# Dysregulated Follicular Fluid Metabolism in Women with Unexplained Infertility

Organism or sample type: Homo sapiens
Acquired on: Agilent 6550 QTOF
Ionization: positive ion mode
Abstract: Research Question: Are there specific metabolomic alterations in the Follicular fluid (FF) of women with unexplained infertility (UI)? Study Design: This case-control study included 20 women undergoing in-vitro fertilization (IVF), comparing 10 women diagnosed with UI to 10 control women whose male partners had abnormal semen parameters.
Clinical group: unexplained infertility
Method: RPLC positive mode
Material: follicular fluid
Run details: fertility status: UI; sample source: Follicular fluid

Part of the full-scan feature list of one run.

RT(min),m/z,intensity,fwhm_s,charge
15.27,948.4900,1.9e3,149,-
15.27,644.4856,1.4e3,98,-
15.27,844.5276,1.4e3,64,-
15.34,452.3875,3.2e3,244,-
15.34,316.2396,2.1e3,68,-
15.34,480.4183,2.0e3,234,-
15.34,111.0786,1.5e3,23,-
15.34,237.1072,1.3e3,53,-
15.34,856.7019,1.3e3,69,-
15.42,327.2014,6.0e3,219,-
15.42,734.4015,2.2e3,217,1
15.42,928.5233,2.2e3,204,-
15.42,927.5151,2.1e3,161,-
15.42,292.2071,1.5e3,94,-
15.47,923.4849,1.9e3,176,-
15.47,406.2374,1.7e3,109,-
15.47,424.3512,1.6e3,119,-
15.47,559.2865,1.6e3,95,-
15.47,278.1922,1.4e3,67,-
15.53,141.9806,2.9e3,177,-
15.53,634.3708,2.3e3,231,-
15.53,748.5845,2.3e3,250,-
15.53,344.2201,1.4e3,49,-
15.60,816.6285,4.3e3,144,-
15.65,139.9854,7.7e3,191,-
15.65,158.0938,1.6e3,75,-
15.65,903.5070,1.4e3,45,-
15.65,878.5075,1.4e3,35,-
15.73,436.3921,2.6e3,239,-
15.73,776.5832,1.9e3,177,-
15.73,880.8131,1.4e3,40,-
15.78,130.1565,7.1e3,229,-
15.78,706.4266,1.7e3,150,-
15.78,670.4305,1.5e3,72,-
15.83,754.5752,1.3e3,40,-
15.91,735.5630,1.5e4,215,-
15.91,297.1917,8.4e3,212,-
15.91,730.5308,3.2e3,218,1
15.91,338.2198,1.7e3,179,-
15.91,398.3197,1.4e3,30,-
15.91,724.5250,1.2e3,21,-
15.91,751.5586,1.2e3,22,-
15.91,828.5944,1.2e3,22,-
15.96,584.5908,4.3e3,214,-
15.96,328.2241,3.4e3,56,-
15.96,309.3211,2.3e3,224,-
15.96,450.3511,1.5e3,143,-
15.96,568.4641,1.5e3,52,-
15.96,638.5628,1.5e3,49,-
15.96,296.1809,1.4e3,25,-
15.96,223.1368,1.3e3,28,-
16.02,822.4544,2.6e3,231,-
16.02,376.2274,2.4e3,211,-
16.02,614.4749,2.2e3,249,-
16.02,299.2041,2.0e3,189,-
16.02,174.1248,2.0e3,174,-
16.02,342.2584,1.4e3,22,-
16.02,350.2477,1.3e3,37,-
16.08,809.6364,1.3e4,68,-
16.08,709.5051,9.8e3,231,-
16.08,127.0975,7.2e3,172,-
16.08,164.9270,6.8e3,171,-
16.08,284.2018,3.9e3,211,-
16.08,129.0947,2.8e3,166,-
16.08,366.0661,1.5e3,60,-
16.08,578.2704,1.4e3,130,-
16.15,436.3358,1.3e4,233,1
16.15,282.2750,8.8e3,240,-
16.15,420.2530,5.3e3,233,-
16.15,584.2534,3.5e3,233,-
16.15,723.5262,2.4e3,243,-
16.15,378.3516,2.4e3,211,-
16.15,210.1316,1.9e3,98,-
16.15,142.9454,1.6e3,45,-
16.15,430.3733,1.5e3,27,-
16.15,164.1407,1.3e3,44,-
16.15,690.5518,1.3e3,64,-
16.20,434.2684,1.2e4,229,-
16.20,638.6466,1.0e4,214,1
16.20,558.2830,4.6e3,222,-
16.20,546.3890,4.4e3,220,-
16.20,352.2288,2.3e3,225,-
16.20,202.1768,2.1e3,190,-
16.20,684.6040,1.8e3,129,-
16.20,652.6613,1.7e3,161,-
16.20,507.3336,1.5e3,91,-
16.20,554.5527,1.4e3,72,-
16.20,742.6346,1.4e3,24,-
16.20,895.6200,1.4e3,31,-
16.20,996.4854,1.3e3,33,-
16.20,822.7428,1.2e3,33,-
16.28,593.5895,1.3e4,227,1
16.28,596.5992,1.2e4,211,1
16.28,624.6306,9.0e3,194,1
16.28,492.3096,7.0e3,225,1
16.28,123.0785,3.9e3,243,-
16.28,239.1452,3.8e3,202,-
16.28,570.4493,3.1e3,254,-
16.28,240.1767,2.1e3,187,-
16.28,430.3994,1.9e3,157,-
16.28,656.5732,1.8e3,170,-
16.28,179.1397,1.7e3,27,-
16.28,103.1292,1.5e3,79,-
16.28,532.3770,1.4e3,109,-
16.35,108.0788,9.7e3,216,-
16.35,526.4232,3.8e3,246,-
16.35,242.1249,3.0e3,208,-
16.35,722.5138,2.9e3,225,-
16.35,512.4084,2.8e3,244,-
16.35,217.1015,2.6e3,216,-
16.35,199.9740,2.3e3,119,-
16.35,443.3282,2.1e3,157,-
16.35,690.3064,2.0e3,76,-
16.35,642.5897,1.5e3,28,-
16.35,457.3434,1.5e3,23,-
16.40,482.3974,3.3e3,244,-
16.40,478.2945,3.1e3,217,-
16.40,556.4343,2.2e3,253,-
16.40,559.5087,1.9e3,227,-
16.40,834.4911,1.5e3,99,-
16.40,620.3551,1.4e3,31,-
16.40,676.4465,1.3e3,42,-
16.48,249.1805,4.8e3,233,-
16.48,261.1270,3.1e3,219,-
16.48,177.0297,2.4e3,16,-
16.48,283.1710,2.2e3,230,-
16.48,149.0934,2.2e3,220,-
16.48,165.0880,2.1e3,240,-
16.48,468.3832,2.1e3,243,-
16.48,438.3719,2.1e3,250,-
16.48,186.0624,2.0e3,39,-
16.48,249.0535,1.9e3,24,-
16.48,305.1528,1.8e3,167,-
16.48,832.4825,1.8e3,32,-
16.48,590.4186,1.5e3,174,-
16.48,329.1530,1.4e3,88,-
16.48,692.4122,1.3e3,61,-
16.48,137.0937,1.3e3,76,-
16.55,429.3981,5.2e3,219,-
16.55,116.1051,4.2e3,24,-
16.55,485.3517,4.1e3,57,1
16.55,435.2718,3.1e3,225,-
16.55,194.9693,2.9e3,66,-
16.55,195.1199,2.9e3,255,-
16.55,128.1046,2.7e3,198,-
16.55,344.2026,2.3e3,163,-
16.55,105.0680,1.9e3,74,-
16.55,176.0310,1.8e3,16,-
16.55,599.3825,1.6e3,40,-
16.55,257.1852,1.6e3,24,-
16.55,634.4428,1.3e3,36,-
16.55,777.4882,1.2e3,28,-
16.61,464.3667,1.7e4,226,1
16.61,356.2375,9.1e3,111,1
16.61,419.3094,7.8e3,216,1
16.61,391.2782,7.4e3,226,1
16.61,663.4447,6.8e3,229,1
16.61,310.3059,4.8e3,244,-
16.61,384.3411,4.4e3,206,-
16.61,149.0205,4.1e3,24,-
16.61,324.2111,3.9e3,233,-
16.61,179.0680,3.3e3,223,-
16.61,327.2952,3.1e3,223,-
16.61,448.2985,2.9e3,229,-
16.61,576.3625,2.8e3,23,-
16.61,114.0891,2.6e3,54,-
16.61,441.7819,2.5e3,19,-
16.61,167.0679,2.5e3,52,-
16.61,516.4181,2.4e3,225,-
16.61,209.1491,2.3e3,242,-
16.61,572.4795,2.2e3,214,-
16.61,646.3499,2.1e3,91,-
16.61,724.9568,1.9e3,15,-
16.61,284.2897,1.8e3,179,-
16.61,336.3201,1.8e3,162,-
16.61,860.5096,1.6e3,28,-
16.61,392.2220,1.5e3,40,-
16.61,115.0519,1.4e3,35,-
16.61,433.2353,1.2e3,33,-
16.67,383.3937,1.1e4,69,1
16.67,311.1803,9.7e3,46,1
16.67,251.1235,7.4e3,240,-
16.67,534.3648,4.7e3,15,-
16.67,209.1150,4.5e3,80,-
16.67,384.7668,4.3e3,15,2
16.67,583.3695,3.7e3,15,-
16.67,358.3259,3.5e3,220,-
16.67,253.0106,2.8e3,28,-
16.67,321.3105,2.7e3,36,-
16.67,279.1546,2.7e3,240,-
16.67,406.2376,2.5e3,55,-
16.67,586.2646,2.4e3,232,-
16.67,538.3325,2.3e3,126,-
16.67,628.5377,2.2e3,206,-
16.67,296.1815,2.2e3,46,-
16.67,237.1447,2.2e3,188,-
16.67,237.1077,2.2e3,48,-
16.67,193.1191,2.2e3,87,-
16.67,526.8564,2.2e3,19,-
16.67,223.1299,2.0e3,44,-
16.67,235.1652,2.0e3,31,-
16.67,293.1702,1.9e3,31,-
16.67,578.0322,1.9e3,15,3
16.67,233.1120,1.8e3,119,-
16.67,312.3210,1.8e3,32,-
16.67,255.1178,1.7e3,73,-
16.67,195.0984,1.6e3,21,-
16.67,381.2003,1.6e3,20,-
16.67,400.2782,1.6e3,23,-
16.67,413.2625,1.5e3,50,-
16.67,426.3131,1.4e3,20,-
16.75,757.6114,1.1e4,91,-
16.75,725.5465,7.4e3,251,-
16.75,627.5260,4.8e3,15,-
16.75,774.6409,4.2e3,126,-
16.75,364.3373,3.7e3,20,-
16.75,717.5801,3.5e3,23,-
16.75,408.3620,3.5e3,233,-
16.75,362.2272,2.6e3,40,-
16.75,727.5593,2.2e3,241,-
16.75,754.5288,2.1e3,19,-
16.75,719.5686,1.9e3,19,-
16.75,805.6059,1.7e3,73,-
16.75,564.3707,1.6e3,44,-
16.75,673.5183,1.6e3,20,-
16.81,966.4610,1.2e4,24,1
16.81,675.5344,1.0e4,24,1
16.81,964.4568,9.4e3,24,1
16.81,990.4638,9.4e3,24,1
16.81,992.4767,8.5e3,27,1
16.81,689.5498,6.4e3,23,1
16.81,938.5280,2.6e3,19,-
16.87,988.4576,6.3e3,27,1
16.87,828.4282,5.3e3,20,-
16.87,911.4576,5.2e3,24,-
16.87,909.4538,4.4e3,20,-
16.87,536.3465,3.6e3,31,-
16.87,552.3929,3.5e3,24,-
16.87,830.4281,3.3e3,20,-
16.87,883.4236,3.0e3,20,-
16.87,913.4587,2.5e3,16,-
16.94,613.2499,1.7e4,22,1
16.94,267.6430,1.3e4,22,2
16.94,572.3618,1.1e4,19,1
16.94,506.3523,1.1e4,16,1
16.94,534.2884,1.0e4,16,-
16.94,550.3723,1.0e4,24,1
16.94,566.3140,9.8e3,22,1
16.94,515.3064,8.3e3,16,-
16.94,580.2841,6.9e3,22,1
16.94,529.3222,6.7e3,16,-
16.94,666.2540,6.4e3,22,1
16.94,734.2565,6.3e3,22,-
16.94,508.3331,6.3e3,19,-
16.94,562.2520,5.8e3,16,-
16.94,281.6583,5.3e3,22,-
16.94,504.3380,5.2e3,28,-
16.94,459.2415,4.5e3,25,-
16.94,598.2842,4.5e3,25,-
16.94,538.3781,4.4e3,19,-
16.94,991.6590,4.3e3,16,-
16.94,716.2436,4.1e3,16,-
16.94,660.2868,3.9e3,19,-
16.94,679.2608,3.8e3,16,-
16.94,502.3209,3.7e3,30,1
16.94,562.3195,3.6e3,16,-
16.94,604.2987,3.5e3,16,-
16.94,280.6507,3.2e3,18,-
16.94,635.2302,3.2e3,18,-
16.94,596.2659,3.0e3,22,-
16.94,532.3301,2.6e3,16,-
16.94,598.2281,2.6e3,16,-
16.94,681.2586,2.5e3,16,-
16.94,600.2822,2.5e3,22,-
16.94,591.2547,2.3e3,152,-
16.94,638.2656,2.1e3,22,-
16.94,608.3146,2.1e3,16,-
16.94,540.3418,1.9e3,18,-
16.94,606.2982,1.9e3,18,-
16.94,291.6425,1.7e3,18,-
16.94,564.3083,1.6e3,18,-
16.94,314.2268,1.2e3,21,-
16.94,574.2597,1.0e3,18,-
17.00,728.2390,1.5e4,22,1
17.00,570.2552,1.1e4,22,1
17.00,576.2718,9.0e3,22,1
17.00,726.2302,8.5e3,22,1
17.00,611.2354,8.3e3,22,1
17.00,621.1962,8.2e3,22,-
17.00,609.2205,8.0e3,22,-
17.00,688.2151,7.6e3,22,-
17.00,690.2135,7.4e3,22,-
17.00,296.6635,6.9e3,22,2
17.00,623.1938,5.4e3,18,-
17.00,752.2324,5.1e3,22,-
17.00,750.2293,5.0e3,22,-
17.00,633.2192,4.1e3,18,-
17.00,628.2135,3.7e3,22,-
17.00,516.3014,3.6e3,22,-
17.00,634.2270,3.5e3,22,-
17.00,279.6432,3.3e3,22,-
17.00,681.1523,3.3e3,18,-
17.00,692.2049,2.8e3,18,-
17.00,630.2113,2.7e3,22,-
17.00,636.2304,2.6e3,18,-
17.00,313.2688,2.6e3,25,-
17.00,644.1855,2.3e3,22,-
17.00,594.2540,2.3e3,18,-
17.00,645.1915,2.2e3,18,-
17.00,688.1698,2.2e3,18,-
17.00,141.9806,1.9e3,40,-
17.07,206.9835,1.8e3,92,-
17.07,188.0656,1.6e3,32,-
17.07,127.0970,1.4e3,25,-
17.07,195.0972,1.1e3,20,-
17.07,128.1049,9.8e2,23,-
17.17,108.0552,3.6e3,47,-
17.17,164.9272,3.0e3,20,-
17.17,243.1793,2.3e3,37,2
17.17,299.0982,1.6e3,52,-
17.17,308.7572,1.5e3,16,-
17.17,192.0105,1.3e3,22,-
17.17,250.7992,1.2e3,16,-
17.17,130.0839,1.1e3,42,-
17.17,217.1662,1.1e3,32,-
17.17,306.7597,1.0e3,16,-
17.17,201.0992,9.7e2,42,-
17.17,310.7557,9.4e2,16,-
17.17,366.7151,9.1e2,19,-
17.17,149.9403,9.0e2,52,-
17.23,152.0538,6.1e3,36,-
17.23,194.1141,5.6e3,32,1
17.23,202.0400,2.3e3,89,-
17.23,123.0422,1.5e3,17,-
17.23,102.0900,1.4e3,53,-
17.23,156.0746,1.3e3,47,-
17.23,132.0995,1.2e3,25,-
17.23,192.8417,1.2e3,22,-
17.23,259.0792,8.0e2,18,-
17.23,136.9284,6.7e2,22,-
17.28,169.9872,1.7e3,112,-
17.28,175.1148,1.2e3,36,-
17.28,154.0469,1.2e3,44,-
17.28,200.0898,8.9e2,13,-
17.28,248.8025,7.4e2,24,-
17.28,156.0992,7.4e2,25,-
17.28,102.0531,5.0e2,15,-
17.34,144.0992,5.2e3,36,-
17.34,113.1053,3.4e3,32,-
17.34,146.0581,1.4e3,102,-
17.34,192.9324,1.1e3,23,-
17.34,173.0094,1.1e3,23,-
17.34,165.0506,1.0e3,30,-
17.34,222.1088,8.4e2,32,-
17.34,174.9511,8.2e2,69,-
17.34,131.0833,7.0e2,44,-
17.34,248.9352,6.7e2,34,-
17.34,184.9856,6.3e2,35,-
17.34,157.9717,6.2e2,32,-
17.34,170.9913,6.1e2,125,-
17.34,131.9830,5.5e2,23,-
17.38,177.0470,2.9e3,19,-
17.38,101.0172,2.0e3,32,-
17.38,137.0355,1.9e3,41,-
17.38,133.0413,1.9e3,40,-
17.38,159.0568,1.3e3,26,-
17.38,250.9780,1.2e3,32,-
17.38,125.0676,1.1e3,19,-
17.38,102.0111,9.8e2,39,-
17.38,136.0388,7.5e2,29,-
17.38,190.0421,7.5e2,18,-
17.38,169.0827,7.3e2,52,-
17.38,150.0538,7.1e2,95,-
17.38,248.9807,6.8e2,26,-
17.38,214.0125,6.4e2,61,-
17.38,235.0694,6.0e2,34,-
17.38,127.1204,5.9e2,29,-
17.38,235.0006,5.4e2,23,-
17.38,229.0632,5.2e2,29,-
17.43,162.0477,1.3e4,29,-
17.43,163.0331,1.2e4,37,1
17.43,160.0522,1.0e4,29,-
17.43,180.0634,8.0e3,34,-
17.43,209.0731,5.3e3,34,1
17.43,117.0470,3.8e3,26,-
17.43,193.0785,3.5e3,35,-
17.43,211.0175,3.0e3,34,-
17.43,239.0473,2.9e3,37,-
17.43,147.0206,2.8e3,32,-
17.43,189.0302,2.7e3,37,-
17.43,221.1092,2.3e3,32,-
17.43,221.0732,2.2e3,32,-
17.43,175.0877,2.0e3,29,-
17.43,219.0939,1.9e3,35,-
17.43,207.0577,1.7e3,26,-
17.43,161.0699,1.5e3,48,-
17.43,182.9824,1.5e3,51,-
17.43,278.9642,1.2e3,37,-
17.43,158.0719,1.0e3,133,-
17.43,270.9130,9.2e2,28,-
